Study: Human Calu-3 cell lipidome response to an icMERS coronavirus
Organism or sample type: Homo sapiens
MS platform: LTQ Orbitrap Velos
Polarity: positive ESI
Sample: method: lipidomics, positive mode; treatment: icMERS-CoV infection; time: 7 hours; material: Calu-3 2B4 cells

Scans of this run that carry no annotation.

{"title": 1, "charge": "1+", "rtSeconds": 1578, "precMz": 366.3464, "data": [[349.3044, 388], [348.3273, 1000], [307.2394, 188], [296.3061, 135], [282.3372, 203], [268.3172, 141], [254.3007, 143], [240.1253, 181], [226.1378, 157], [212.2196, 98]]}

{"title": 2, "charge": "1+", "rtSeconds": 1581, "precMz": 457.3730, "data": [[441.4413, 96], [440.4377, 290], [439.3698, 629], [421.3459, 72], [401.2859, 1000], [399.3344, 434], [397.3489, 130], [372.2886, 75], [331.3130, 66], [325.3426, 70]]}

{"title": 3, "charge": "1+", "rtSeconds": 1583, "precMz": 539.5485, "data": [[521.3784, 53], [451.3741, 40], [420.8548, 61], [270.2790, 1000], [256.2345, 52], [255.2314, 41], [185.0772, 104], [184.0732, 542], [128.9542, 45], [104.1068, 225]]}

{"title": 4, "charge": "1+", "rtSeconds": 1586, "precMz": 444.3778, "data": [[428.2687, 141], [427.2896, 746], [426.2512, 949], [409.3437, 127], [399.2275, 101], [385.2916, 186], [384.2996, 225], [365.3037, 95], [311.2938, 1000], [176.9109, 924]]}

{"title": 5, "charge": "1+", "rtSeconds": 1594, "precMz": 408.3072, "data": [[406.3201, 266], [391.3222, 365], [390.3376, 351], [362.3003, 664], [348.2122, 158], [266.0877, 770], [250.1246, 1000], [249.0971, 296], [222.1930, 192], [221.1012, 727]]}

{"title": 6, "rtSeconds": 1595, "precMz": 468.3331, "data": [[468.3343, 740], [450.3240, 653], [394.2972, 177], [393.2912, 41], [314.3322, 554], [313.3293, 187], [312.3258, 201], [296.3218, 1000], [295.3186, 409], [294.3152, 545]]}

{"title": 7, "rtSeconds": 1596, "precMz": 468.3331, "data": [[451.0622, 28], [450.3553, 751], [449.4239, 1000], [425.3540, 20], [314.3729, 141], [313.3743, 264], [296.3479, 17], [295.3372, 29], [294.3417, 13]]}

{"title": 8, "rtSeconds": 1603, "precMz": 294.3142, "data": [[277.2386, 1000], [276.2546, 428], [266.1927, 202], [259.2642, 198], [249.2158, 85], [248.2820, 150], [234.1993, 76], [191.2292, 75], [170.2205, 65], [123.0760, 71]]}

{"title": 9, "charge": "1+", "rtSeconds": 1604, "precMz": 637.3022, "data": [[581.2894, 675], [581.2172, 214], [525.2282, 210], [525.1652, 158], [393.0864, 115], [353.1876, 1000], [337.0238, 59], [297.1249, 141], [241.0626, 91], [165.0312, 184]]}

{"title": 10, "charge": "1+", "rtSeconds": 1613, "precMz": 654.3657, "data": [[637.4686, 1000], [636.5372, 119], [596.7097, 68], [595.5726, 39], [593.3823, 64], [569.4609, 29], [511.4652, 48], [317.3501, 41], [316.3947, 30], [298.2034, 31]]}

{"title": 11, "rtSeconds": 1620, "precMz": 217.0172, "data": [[199.1042, 699], [176.0066, 310], [175.0848, 290], [173.1010, 858], [161.1832, 215], [158.0428, 154], [157.0676, 1000], [155.1141, 540], [115.0620, 106], [111.0744, 112]]}

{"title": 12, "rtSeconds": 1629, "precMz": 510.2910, "data": [[493.4619, 32], [492.4481, 73], [491.5955, 43], [467.4072, 12], [452.3246, 12], [451.4094, 11], [450.2659, 44], [449.3030, 1000], [426.3959, 18], [167.9142, 108]]}

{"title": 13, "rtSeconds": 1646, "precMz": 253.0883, "data": [[236.2487, 96], [235.1855, 1000], [217.1953, 158], [211.0386, 676], [207.1199, 81], [196.1069, 229], [195.0134, 644], [193.0208, 429], [151.0956, 100], [59.0660, 360]]}

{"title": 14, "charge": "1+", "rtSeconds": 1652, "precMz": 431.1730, "data": [[413.2221, 107], [375.1757, 1000], [343.1003, 133], [335.2273, 236], [319.1123, 426], [311.2798, 148], [279.1456, 75], [224.9937, 416], [179.0279, 209], [161.0149, 862]]}

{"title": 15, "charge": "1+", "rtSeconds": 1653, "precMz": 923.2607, "data": [[923.2618, 51], [511.1063, 52], [493.0954, 879], [477.0642, 1000], [437.0333, 79], [383.0830, 45], [333.0324, 44], [315.0564, 110], [304.9398, 45], [299.0255, 102]]}

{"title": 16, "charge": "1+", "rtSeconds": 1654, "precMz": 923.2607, "data": [[671.1910, 24], [494.0944, 102], [493.0980, 1000], [478.0557, 13], [477.0931, 132], [437.0547, 12], [315.0085, 16]]}

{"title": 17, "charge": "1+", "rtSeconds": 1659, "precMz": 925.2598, "data": [[925.2617, 446], [513.1055, 54], [495.0946, 1000], [494.0996, 347], [493.0957, 323], [479.0633, 338], [478.0679, 113], [477.0647, 126], [439.0323, 30], [317.0549, 25]]}

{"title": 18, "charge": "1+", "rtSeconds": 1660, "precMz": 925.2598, "data": [[673.2993, 29], [496.1562, 109], [495.1765, 1000], [494.1844, 228], [493.1732, 191], [480.1566, 18], [479.1426, 153], [478.1573, 28], [477.1691, 27], [317.1581, 22]]}

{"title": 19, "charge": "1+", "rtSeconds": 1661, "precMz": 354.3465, "data": [[337.2900, 568], [336.3518, 774], [326.3736, 139], [324.3718, 101], [319.3927, 169], [312.3496, 54], [295.3098, 68], [266.9973, 74], [175.0354, 426], [103.0056, 1000]]}

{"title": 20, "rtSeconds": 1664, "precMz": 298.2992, "data": [[281.2533, 1000], [280.2535, 111], [263.2645, 496], [262.2149, 31], [261.2678, 44], [242.1886, 33], [227.2449, 22], [214.1804, 25], [213.1733, 27], [200.1205, 23]]}

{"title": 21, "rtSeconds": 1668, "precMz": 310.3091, "data": [[293.3133, 1000], [292.2062, 757], [265.2554, 486], [254.2108, 357], [247.2640, 630], [226.1727, 333], [212.1102, 293], [184.1264, 332], [170.1063, 359], [142.1456, 318]]}

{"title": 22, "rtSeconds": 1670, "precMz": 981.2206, "data": [[964.8617, 458], [963.9892, 530], [963.3542, 677], [950.6953, 366], [938.5305, 390], [921.5208, 1000], [896.6063, 667], [895.9756, 364], [717.7688, 447], [430.1356, 406]]}

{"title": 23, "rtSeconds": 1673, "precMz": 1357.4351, "data": [[1339.5525, 292], [1335.3154, 669], [1325.4592, 408], [1281.9771, 257], [1269.9854, 1000], [1237.9296, 463], [1214.8269, 362], [1179.8496, 374], [981.6376, 295], [784.7411, 453]]}

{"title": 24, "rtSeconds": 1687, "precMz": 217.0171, "data": [[199.0216, 662], [198.1293, 111], [175.9863, 414], [175.1001, 187], [173.0996, 549], [161.1008, 102], [157.9724, 65], [157.0525, 1000], [155.0602, 585], [111.0371, 99]]}

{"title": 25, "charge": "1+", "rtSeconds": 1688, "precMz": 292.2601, "data": [[275.2966, 622], [274.2925, 1000], [273.3346, 91], [250.1674, 70], [233.1399, 82], [232.0889, 82], [207.0592, 132], [165.1868, 83], [109.1450, 73], [81.0216, 86]]}

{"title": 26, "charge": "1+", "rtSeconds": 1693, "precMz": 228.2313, "data": [[211.1428, 1000], [210.2040, 187], [193.1345, 953], [175.1396, 424], [151.1778, 34], [147.0590, 20], [129.0407, 17], [109.1366, 30], [97.1358, 31], [95.0819, 24]]}

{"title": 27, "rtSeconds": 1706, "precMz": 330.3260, "data": [[314.1825, 14], [313.3449, 1000], [312.3468, 602], [311.3471, 53], [295.3282, 10], [274.1174, 17], [271.2289, 11], [269.3364, 14], [244.9359, 11], [203.1646, 19]]}

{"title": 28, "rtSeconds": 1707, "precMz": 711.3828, "data": [[711.3765, 40], [657.8574, 15], [653.3334, 102], [621.3085, 70], [597.2750, 37], [447.1688, 267], [369.1819, 1000], [219.1732, 20], [195.9356, 12], [187.1022, 11]]}

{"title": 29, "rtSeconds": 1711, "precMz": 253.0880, "data": [[236.2439, 124], [235.1643, 938], [217.2545, 199], [211.0073, 724], [197.1044, 77], [196.1555, 179], [195.0207, 1000], [193.1171, 411], [178.1985, 92], [151.1503, 125]]}

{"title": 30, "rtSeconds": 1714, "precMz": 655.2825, "data": [[655.2829, 835], [599.2205, 1000], [598.2209, 158], [543.1570, 305], [542.1603, 81], [411.0633, 32], [410.0655, 26], [331.0930, 41], [330.1005, 29], [329.0962, 21]]}

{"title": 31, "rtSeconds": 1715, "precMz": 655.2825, "data": [[638.3636, 89], [599.3008, 1000], [598.3340, 137], [543.2454, 102], [542.2789, 31], [449.2704, 32], [448.2976, 29], [371.2085, 75], [370.2296, 116], [369.2101, 54]]}

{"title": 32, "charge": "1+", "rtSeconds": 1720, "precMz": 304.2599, "data": [[304.2587, 1000], [287.2196, 801], [286.2138, 857], [269.1380, 155], [245.0957, 183], [244.1333, 217], [234.0475, 193], [185.0169, 123], [178.1396, 202], [150.1526, 159]]}

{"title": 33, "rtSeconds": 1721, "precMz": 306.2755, "data": [[289.2224, 503], [288.1954, 1000], [265.0673, 227], [264.2208, 150], [261.2935, 105], [250.2162, 145], [249.0995, 132], [246.1416, 381], [224.8624, 97], [212.1884, 120]]}

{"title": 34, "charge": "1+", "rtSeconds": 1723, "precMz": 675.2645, "data": [[469.1515, 85], [407.1414, 1000]]}

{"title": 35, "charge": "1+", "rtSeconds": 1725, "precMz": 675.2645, "data": [[657.6637, 22], [470.2944, 26], [469.2239, 131], [408.2570, 100], [407.2105, 1000]]}

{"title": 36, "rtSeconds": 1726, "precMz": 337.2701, "data": [[320.2605, 153], [319.2723, 1000], [307.2807, 771], [301.3212, 222], [295.1472, 104], [281.2770, 242], [277.1853, 125], [151.1207, 196], [123.0444, 146], [97.1282, 121]]}

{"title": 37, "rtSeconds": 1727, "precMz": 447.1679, "data": [[431.2027, 467], [429.4098, 1000], [428.4680, 255], [391.2471, 949], [369.2834, 298], [335.0898, 214], [307.2712, 228], [289.0994, 873], [141.0775, 752], [85.0910, 208]]}

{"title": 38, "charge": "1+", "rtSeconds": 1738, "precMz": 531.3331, "data": [[522.4164, 148], [514.4727, 154], [513.3736, 1000], [495.4941, 164], [473.7482, 112], [472.7137, 172], [471.3474, 174], [410.4047, 116], [361.3329, 163], [250.2004, 305]]}

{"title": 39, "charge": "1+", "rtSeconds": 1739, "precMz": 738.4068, "data": [[720.3829, 67], [680.4337, 18], [675.5022, 14], [653.2186, 21], [549.3782, 189], [548.2753, 1000], [533.3867, 15], [532.2511, 35], [530.2764, 54], [213.0141, 78]]}

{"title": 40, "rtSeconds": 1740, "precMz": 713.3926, "data": [[696.5473, 161], [695.5486, 486], [678.6577, 127], [668.2617, 161], [655.4612, 1000], [654.4261, 166], [653.3680, 338], [639.6119, 128], [628.2637, 170], [625.9026, 124]]}

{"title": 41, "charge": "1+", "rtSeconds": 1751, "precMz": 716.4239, "data": [[699.6508, 88], [698.8106, 114], [660.5735, 297], [604.3712, 143], [548.3148, 314], [547.6995, 125], [410.2050, 1000], [285.1907, 91], [207.1025, 552], [191.0598, 121]]}

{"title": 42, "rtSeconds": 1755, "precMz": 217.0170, "data": [[199.1450, 889], [189.2154, 65], [176.0117, 294], [175.0257, 243], [173.0807, 540], [158.1325, 85], [157.0545, 1000], [155.0091, 444], [115.0921, 69], [111.0607, 60]]}

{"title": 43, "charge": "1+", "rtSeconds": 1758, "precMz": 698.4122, "data": [[681.5430, 85], [680.6975, 52], [643.3107, 46], [642.3264, 1000], [613.2892, 41], [600.5789, 130], [586.3009, 142], [508.2796, 317], [452.3484, 194], [191.0944, 48]]}

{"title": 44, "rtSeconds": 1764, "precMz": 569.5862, "data": [[521.9360, 20], [286.3010, 484], [285.9784, 21], [285.2977, 1000], [284.2943, 507], [196.0931, 20], [164.9193, 31], [140.0043, 20], [136.8373, 21], [128.9536, 37]]}

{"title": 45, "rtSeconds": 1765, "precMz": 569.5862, "data": [[551.4119, 14], [286.2556, 527], [285.2714, 1000], [284.2840, 519]]}

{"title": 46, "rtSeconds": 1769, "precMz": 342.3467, "data": [[326.9854, 27], [325.9887, 24], [324.3254, 1000], [312.0184, 13], [300.3250, 72], [298.3089, 26], [282.3151, 768], [153.9625, 15], [128.9513, 14], [95.0854, 17]]}

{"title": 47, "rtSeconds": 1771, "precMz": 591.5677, "data": [[574.4665, 422], [573.5153, 479], [555.8226, 78], [533.5805, 136], [531.4030, 166], [510.2970, 68], [507.2713, 82], [308.3262, 666], [307.2834, 1000], [306.2917, 475]]}

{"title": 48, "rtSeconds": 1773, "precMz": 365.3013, "data": [[348.2639, 143], [347.3030, 1000], [329.2979, 210], [309.2651, 95], [307.2780, 264], [305.1464, 230], [297.1489, 110], [291.3453, 91], [253.0858, 282], [123.0511, 96]]}

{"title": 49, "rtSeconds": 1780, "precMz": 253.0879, "data": [[236.1343, 146], [235.1883, 1000], [217.1379, 148], [210.9536, 518], [196.1745, 124], [194.9723, 597], [193.0381, 289], [151.0593, 58], [138.0959, 97], [58.9981, 285]]}

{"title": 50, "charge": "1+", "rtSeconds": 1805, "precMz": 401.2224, "data": [[392.8543, 33], [384.3991, 66], [383.4277, 274], [365.4381, 62], [355.3453, 69], [346.2379, 99], [345.2163, 1000], [341.2740, 37], [311.3636, 80], [300.3368, 38]]}

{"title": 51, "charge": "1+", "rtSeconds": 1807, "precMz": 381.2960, "data": [[364.3393, 225], [363.2919, 1000], [346.3130, 79], [345.3174, 118], [335.3787, 119], [321.2462, 140], [315.3788, 78], [309.3265, 133], [151.0493, 64], [123.0335, 83]]}

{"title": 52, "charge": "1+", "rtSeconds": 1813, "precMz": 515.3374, "data": [[497.3165, 27], [461.8859, 18], [459.2647, 1000], [441.2545, 329], [403.2020, 249], [401.1936, 19], [395.3502, 45], [385.1913, 48], [347.1389, 42], [172.1392, 17]]}

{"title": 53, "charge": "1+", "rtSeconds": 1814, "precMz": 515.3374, "data": [[498.3319, 59], [497.3573, 159], [496.5254, 27], [479.4969, 14], [469.3496, 15], [459.2971, 1000], [456.8483, 44], [455.3450, 37], [441.3098, 234], [395.4846, 37]]}

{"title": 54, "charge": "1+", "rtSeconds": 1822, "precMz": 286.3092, "data": [[286.3099, 1000], [268.2998, 35]]}

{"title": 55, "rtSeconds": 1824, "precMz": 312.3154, "data": [[295.3117, 1000], [294.3270, 649], [277.2862, 531], [276.3005, 378], [275.3021, 56], [256.2605, 37], [227.1840, 42], [213.2122, 36], [199.1841, 38], [150.1060, 32]]}

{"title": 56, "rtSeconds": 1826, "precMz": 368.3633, "data": [[351.2765, 108], [350.3329, 391], [340.4050, 1000], [332.3239, 38], [327.2528, 34], [326.3338, 66], [324.3401, 545], [323.3829, 45], [309.2420, 38], [295.3590, 42]]}

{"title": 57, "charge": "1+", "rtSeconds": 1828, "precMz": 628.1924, "data": [[569.3602, 90], [542.8824, 148], [541.8918, 83], [452.9742, 1000], [451.9803, 214], [374.8554, 117], [368.8809, 122], [353.0408, 86], [350.8692, 139], [264.2688, 92]]}

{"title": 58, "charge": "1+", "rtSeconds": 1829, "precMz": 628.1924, "data": [[611.3336, 218], [610.5392, 250], [593.1766, 420], [569.3980, 108], [543.1050, 115], [445.0680, 428], [371.0576, 1000], [355.0766, 223], [222.9714, 349], [206.9793, 94]]}

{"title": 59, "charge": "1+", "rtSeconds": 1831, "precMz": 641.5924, "data": [[624.6260, 947], [623.5566, 1000], [618.4634, 260], [585.4473, 453], [583.5165, 330], [582.4319, 820], [581.5127, 578], [557.3843, 897], [556.3611, 684], [530.2873, 445]]}

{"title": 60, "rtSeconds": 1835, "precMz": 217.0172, "data": [[199.1500, 536], [189.1404, 93], [175.9640, 360], [175.1376, 145], [173.1285, 458], [161.1111, 70], [158.0183, 68], [157.1254, 1000], [155.0372, 554], [115.0791, 65]]}
